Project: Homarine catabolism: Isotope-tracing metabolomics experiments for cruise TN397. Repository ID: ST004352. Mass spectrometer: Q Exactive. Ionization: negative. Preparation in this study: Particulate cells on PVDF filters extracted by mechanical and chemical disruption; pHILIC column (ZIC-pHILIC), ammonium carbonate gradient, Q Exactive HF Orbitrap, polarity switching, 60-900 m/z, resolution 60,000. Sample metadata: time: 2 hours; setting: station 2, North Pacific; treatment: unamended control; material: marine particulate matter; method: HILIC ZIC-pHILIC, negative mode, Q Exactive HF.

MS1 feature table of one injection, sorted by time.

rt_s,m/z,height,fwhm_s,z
771,156.9425,5.0e4,21,-
771,73.0284,2.9e5,18,-
771,228.0699,5.8e4,61,-
772,99.0077,9.2e4,11,-
772,103.0390,4.9e4,25,-
773,147.0290,4.9e5,19,-
773,214.0814,8.6e4,13,-
773,113.0233,5.1e4,26,-
774,132.9834,3.2e5,47,-
774,606.0753,8.0e4,16,-
776,167.9966,1.3e5,14,-
778,275.1253,1.1e5,12,-
779,145.0134,4.9e5,10,-
780,101.0233,2.2e5,17,-
780,323.0290,1.5e5,14,-
780,142.9800,5.2e4,17,-
782,156.9424,5.0e4,22,-
783,341.1094,6.2e4,17,-
784,276.9889,7.0e4,8,-
785,415.1464,1.2e5,12,-
785,117.0182,9.1e4,7,-
785,157.0114,5.9e4,10,-
785,93.0276,5.5e4,39,-
786,89.0134,2.2e5,12,-
786,213.0891,1.1e5,14,-
787,177.0400,3.3e5,11,-
787,61.0271,7.5e4,18,-
787,124.0590,4.7e4,7,-
788,133.0510,4.9e5,13,-
788,159.0297,8.6e4,16,-
788,199.0736,5.7e4,14,-
788,164.0570,5.5e4,10,-
788,155.0454,5.0e4,12,-
788,119.0479,4.4e4,13,-
789,100.9845,1.3e5,109,-
789,241.0845,6.3e4,11,-
789,96.0444,5.9e4,20,-
789,185.0463,5.2e4,10,-
790,61.0174,4.2e5,7,-
790,61.0011,4.1e5,9,-
790,143.0355,6.7e4,28,-
790,92.0131,4.9e4,8,-
790,99.0077,4.6e4,12,-
791,172.0511,4.4e4,12,-
792,180.0773,5.0e4,22,-
792,88.9870,4.9e4,51,-
792,170.0466,4.8e4,11,-
793,123.0302,5.3e4,10,-
793,139.0141,4.5e4,5,-
794,61.0044,8.9e4,14,-
796,123.0383,6.8e4,14,-
797,214.0805,8.9e4,14,-
797,333.0598,6.1e4,8,-
797,188.9539,5.4e4,6,-
798,68.0243,7.0e4,32,-
798,141.0660,5.6e4,20,-
798,201.0890,5.2e4,13,-
798,100.9982,4.9e4,20,-
799,61.0271,9.9e4,11,-
799,107.0604,5.2e4,21,-
799,346.0567,4.9e4,17,-
800,61.0017,3.6e5,6,-
800,61.0368,8.8e4,18,-
800,213.0737,8.6e4,24,-
800,113.0234,7.1e4,17,-
801,123.0302,5.9e4,18,-
802,66.0166,8.7e4,60,-
802,85.0032,8.0e4,32,-
803,89.0233,1.7e5,19,-
803,182.9963,8.2e4,10,-
803,118.0037,6.9e4,15,-
804,124.0138,6.0e4,17,-
804,119.0434,4.7e4,23,-
804,176.0655,4.6e4,6,-
804,226.0736,4.5e4,11,-
808,322.0451,6.2e4,11,-
808,201.0891,6.0e4,14,-
808,187.0815,5.3e4,16,-
808,182.0467,5.3e4,18,-
808,191.9752,5.3e4,16,-
808,103.0291,4.6e4,8,-
809,156.9424,7.0e4,18,-
809,123.0667,5.4e4,62,-
809,139.0617,5.1e4,20,-
809,152.0822,4.5e4,9,-
810,95.9791,2.4e5,66,-
810,196.0625,8.6e4,51,-
810,154.0614,7.6e4,52,-
810,119.0479,5.4e4,39,-
810,126.0187,5.3e4,12,-
810,94.9560,4.6e4,15,-
811,159.0669,5.5e5,51,-
811,147.0668,4.6e5,66,-
811,108.0193,4.5e5,47,-
811,121.0397,4.4e5,51,-
811,175.0620,4.0e5,67,-
811,138.0664,4.0e5,66,-
811,149.0461,3.4e5,51,-
811,146.0715,3.1e5,39,-
811,189.0778,3.1e5,42,-
